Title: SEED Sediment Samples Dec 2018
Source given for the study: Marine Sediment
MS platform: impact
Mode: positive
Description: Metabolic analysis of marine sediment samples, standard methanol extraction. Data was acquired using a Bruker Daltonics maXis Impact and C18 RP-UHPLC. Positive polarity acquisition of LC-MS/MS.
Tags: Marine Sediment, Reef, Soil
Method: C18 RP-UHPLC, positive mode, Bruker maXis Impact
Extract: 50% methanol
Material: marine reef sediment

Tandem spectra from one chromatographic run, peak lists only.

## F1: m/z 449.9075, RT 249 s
89.0597 212
133.0865 143
189.0425 161
233.0697 255
251.0786 125
277.0956 226
437.2358 155
447.9014 558
448.2364 486
449.9077 999

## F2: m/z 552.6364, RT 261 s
89.0603 59
133.0862 103
177.1115 41
277.0968 28
481.2634 42
525.2909 53
537.2909 38
550.6301 235
550.9656 155
552.6362 999

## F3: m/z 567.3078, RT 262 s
89.0599 70
133.0843 98
144.0772 31
177.1112 49
437.2303 33
525.2844 49
537.2844 28
565.3007 170
565.6346 140
567.3068 999

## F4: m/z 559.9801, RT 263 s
89.0589 815
102.0667 135
124.0789 134
133.0845 999
144.0750 142
166.0892 153
177.1104 376
481.2577 184
525.2834 267
537.2839 130

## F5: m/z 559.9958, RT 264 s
80.0532 93
87.0426 83
89.0586 703
101.0577 81
102.0666 172
124.0793 107
133.0842 999
134.0882 82
145.0832 97
177.1098 255

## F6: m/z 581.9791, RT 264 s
89.0588 61
133.0840 79
144.0737 28
177.1100 34
481.2553 39
525.2810 40
569.3057 47
579.9734 180
580.3071 152
581.9779 999

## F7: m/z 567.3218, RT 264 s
87.0420 130
89.0585 708
102.0667 136
133.0841 999
144.0743 143
177.1092 310
481.2568 130
525.2801 239
564.2991 761
565.2985 357

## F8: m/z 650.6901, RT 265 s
89.0585 627
133.0837 999
177.1097 269
481.2563 206
525.2817 237
569.3068 256
613.3336 214
648.6754 231
649.0133 280
650.6848 985

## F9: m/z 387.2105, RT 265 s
89.0588 999
90.0622 61
98.9832 194
101.0949 209
124.9983 169
145.1206 525
146.1251 53
169.0237 78
187.0346 210
243.0960 292

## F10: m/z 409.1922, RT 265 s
146.9798 167
185.1128 999
186.1164 90
191.0058 140
247.0679 206
265.0784 862
266.0822 80
291.0939 34
321.1402 107
409.1918 887

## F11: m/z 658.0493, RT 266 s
87.0431 70
89.0587 641
101.0591 75
102.0680 116
133.0845 999
134.0867 76
145.0847 79
177.1088 163
425.1595 214
431.1733 504

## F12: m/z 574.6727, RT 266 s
89.0585 999
101.0582 174
102.0664 175
124.0776 210
133.0840 998
177.1101 333
185.1169 312
393.2091 175
425.1587 399
431.1754 210

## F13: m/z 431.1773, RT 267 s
124.9368 147
185.1139 43
287.0622 124
288.0658 11
431.1768 999

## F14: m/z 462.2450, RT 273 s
89.0604 37
137.1310 46
148.0396 131
149.0238 63
199.1317 55
201.1111 38
459.2580 999
460.2611 400
460.3162 58
462.2486 126

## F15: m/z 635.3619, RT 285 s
137.1315 12
199.1337 43
215.1261 41
216.1291 8
284.1629 13
302.1764 7
602.3593 10
632.3578 15
633.4017 89
635.3624 999

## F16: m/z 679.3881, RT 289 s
89.0618 8
177.1121 9
199.1320 68
200.1349 9
215.1290 48
259.1520 13
489.2012 8
676.3878 21
677.3777 16
679.3864 999

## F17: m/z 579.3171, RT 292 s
89.0592 84
121.0750 275
133.0868 91
215.1287 257
216.1309 78
259.1490 65
576.4036 85
577.3215 55
577.4117 50
579.3173 999

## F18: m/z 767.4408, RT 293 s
89.0594 14
133.0847 13
177.1125 16
199.1322 61
200.1376 11
215.1293 49
216.1319 11
764.4356 21
765.4247 20
767.4403 999

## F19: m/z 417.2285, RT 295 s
109.1003 133
199.1323 583
351.2041 999
352.2100 117
414.2212 75
414.7316 77
415.2212 89
417.2278 224

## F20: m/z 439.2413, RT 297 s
95.0860 110
109.1017 111
133.0872 110
199.1322 999
200.1368 249
277.0972 109
355.0428 94
436.7300 140
437.2355 118
439.2398 843

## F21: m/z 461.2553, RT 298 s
109.1015 215
119.0881 56
137.1291 72
170.8582 55
199.1326 981
200.1333 160
458.2443 57
458.7395 57
461.2538 999

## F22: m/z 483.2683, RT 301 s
109.0999 67
123.1150 53
133.0833 58
140.1434 221
149.0201 70
199.1329 999
200.1347 94
481.2590 58
481.4003 270
483.2671 799

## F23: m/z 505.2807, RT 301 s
102.0651 30
174.0732 42
199.1321 385
200.1374 47
299.0512 28
381.1389 36
502.2850 43
502.7810 36
503.2896 53
505.2792 999

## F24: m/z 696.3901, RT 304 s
96.0444 27
133.0864 45
199.1337 150
200.1376 21
213.1475 62
569.3106 23
693.4029 999
694.4083 420
694.8632 27
696.3911 396

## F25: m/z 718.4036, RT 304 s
89.0594 46
133.0852 63
155.1056 38
177.1082 46
199.1332 554
200.1360 66
243.1570 50
715.3875 72
716.4021 59
718.4044 999

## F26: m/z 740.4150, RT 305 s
89.0588 36
199.1333 353
200.1357 50
213.1452 64
243.1579 27
737.4301 733
737.9129 49
738.4284 359
738.9101 27
740.4146 999

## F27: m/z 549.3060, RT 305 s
133.0861 63
199.1335 635
200.1336 85
229.1409 49
258.1462 43
530.6306 84
545.9668 55
546.2954 80
547.8037 50
549.3066 999

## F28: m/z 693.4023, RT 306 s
199.1288 38
213.1488 108
215.1266 14
690.3939 19
691.3841 47
693.4018 999

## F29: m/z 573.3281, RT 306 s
128.0831 49
133.0846 41
199.1325 307
229.1412 54
302.1676 47
324.1799 47
570.8149 44
571.3195 999
571.8201 436
573.3229 514

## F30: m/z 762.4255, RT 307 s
131.0728 35
133.0865 67
140.0682 71
199.1325 303
200.1399 40
213.1428 46
693.4097 64
759.9222 54
760.4383 54
762.4286 999

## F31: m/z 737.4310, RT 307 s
89.0592 15
199.1309 15
213.1485 92
214.1515 14
351.2007 35
413.1772 70
431.1862 28
695.3869 22
735.4189 29
737.4290 999

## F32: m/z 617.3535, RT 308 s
393.9695 202
413.9757 171
455.9860 172
475.9923 217
477.9889 222
540.0063 999
558.0161 236
615.3445 588
615.8482 298
617.3513 951

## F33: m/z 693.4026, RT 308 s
199.1361 94
213.1484 506
351.2035 138
691.3890 95
693.4026 999

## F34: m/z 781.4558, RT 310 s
199.1303 26
213.1492 122
214.1501 25
302.1811 18
423.2246 21
445.2029 20
467.1966 45
468.1904 33
779.4431 40
781.4537 999

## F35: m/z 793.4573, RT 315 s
113.0601 23
225.1459 92
789.4703 23
790.4622 63
791.4767 85
791.9481 33
793.4536 999

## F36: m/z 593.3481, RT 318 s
330.1847 41
375.2159 56
591.3690 999
593.3474 718

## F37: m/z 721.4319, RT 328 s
718.4221 25
719.4183 999
721.4346 409

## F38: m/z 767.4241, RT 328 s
177.1132 36
199.1298 29
215.1282 186
259.1599 46
763.4348 69
764.4449 333
765.4596 999
767.4169 230

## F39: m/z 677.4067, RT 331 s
137.1321 127
154.1581 87
285.1686 101
448.2162 72
449.2231 225
585.3498 109
603.3632 215
674.4003 784
675.4025 347
677.4077 999

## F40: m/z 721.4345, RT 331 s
133.0842 25
205.1026 28
244.1539 25
497.2393 25
694.7526 27
718.3731 30
719.4169 47
719.7267 26
721.4328 999

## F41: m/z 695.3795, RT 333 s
80.9480 41
199.1323 61
226.9490 33
241.1773 70
295.1609 36
692.4894 29
693.3947 52
695.3782 999

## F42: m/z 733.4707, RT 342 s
133.0838 25
319.2218 17
323.2576 122
324.2594 24
377.1826 17
701.9166 16
729.4261 14
730.4365 56
731.4453 41
733.4718 999

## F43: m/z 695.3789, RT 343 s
89.0600 43
133.0846 71
199.1381 35
279.2279 42
288.9280 45
323.2582 617
324.2565 112
692.4507 80
693.4082 51
695.3795 999

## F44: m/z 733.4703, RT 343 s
89.0608 10
133.0845 11
319.2293 5
323.2570 64
324.2623 22
377.1935 9
597.3338 6
730.4303 24
731.4595 39
733.4705 999

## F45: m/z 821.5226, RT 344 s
133.0867 24
319.2254 11
323.2585 81
324.2639 14
789.9673 12
811.3610 14
817.4832 19
818.4952 56
819.5074 50
821.5235 999

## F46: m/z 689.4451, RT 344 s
323.2581 248
493.1760 47
686.4241 172
687.4246 332
689.4457 999

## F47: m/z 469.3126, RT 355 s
171.0622 79
173.0796 44
215.0882 93
259.1153 415
260.1186 64
261.1289 63
321.2370 27
365.2661 23
467.2986 72
469.3137 999

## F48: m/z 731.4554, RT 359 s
133.0853 20
185.1566 33
199.1313 16
321.2422 19
323.2611 35
363.2076 21
728.4292 45
729.4300 78
729.9112 17
731.4544 999

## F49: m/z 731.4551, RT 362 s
323.2584 176
728.4205 96
729.4304 326
729.9296 79
731.4598 999

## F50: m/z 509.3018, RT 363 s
123.1159 42
165.1256 28
277.2176 113
278.2224 29
295.2288 94
339.2511 49
342.2633 58
506.2954 43
507.2934 81
509.3016 999

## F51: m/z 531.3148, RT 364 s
137.1303 44
165.1283 44
277.2163 123
279.2313 44
295.2261 94
296.2328 43
323.2559 49
339.2528 123
528.8079 44
531.3129 999

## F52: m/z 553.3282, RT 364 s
128.9526 34
277.2186 62
295.2264 78
321.2409 60
323.2615 119
339.2513 90
340.2530 29
550.3313 28
551.3069 89
553.3259 999

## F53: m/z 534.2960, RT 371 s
137.1316 827
138.1364 166
148.0391 237
149.0231 999
154.1581 331
166.0491 314
284.1645 320
302.1756 296
448.2239 673
449.2245 318

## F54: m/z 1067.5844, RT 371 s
302.1759 67
448.2273 51
466.2365 64
602.3599 200
603.3669 77
748.4113 66
749.4084 44
766.4257 40
902.5399 108
1067.5846 999

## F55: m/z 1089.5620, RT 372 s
177.1134 29
226.9526 23
1068.5795 22
1089.5688 999

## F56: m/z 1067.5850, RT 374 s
226.9540 74
302.1768 80
367.2462 148
448.2297 67
449.2120 65
466.2363 135
602.3609 209
603.3634 104
766.4144 90
1067.5876 999

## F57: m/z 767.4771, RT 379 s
133.0850 19
177.1100 12
200.1691 10
307.2635 13
427.2014 17
744.4378 9
764.4442 10
765.4471 21
765.9396 27
767.4757 999

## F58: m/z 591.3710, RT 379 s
89.0587 40
123.1199 38
133.0854 88
215.1272 45
252.8894 37
307.2693 47
589.3488 104
591.3701 999

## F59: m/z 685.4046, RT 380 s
89.0580 61
133.0857 43
307.2670 178
308.2639 48
641.3676 41
641.7111 39
642.0385 40
683.3950 132
683.7205 55
685.4048 999

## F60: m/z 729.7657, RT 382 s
133.0866 40
307.2642 141
308.2690 31
685.4026 73
685.7345 106
686.0736 32
727.4191 38
727.7614 46
728.0951 49
729.7626 999
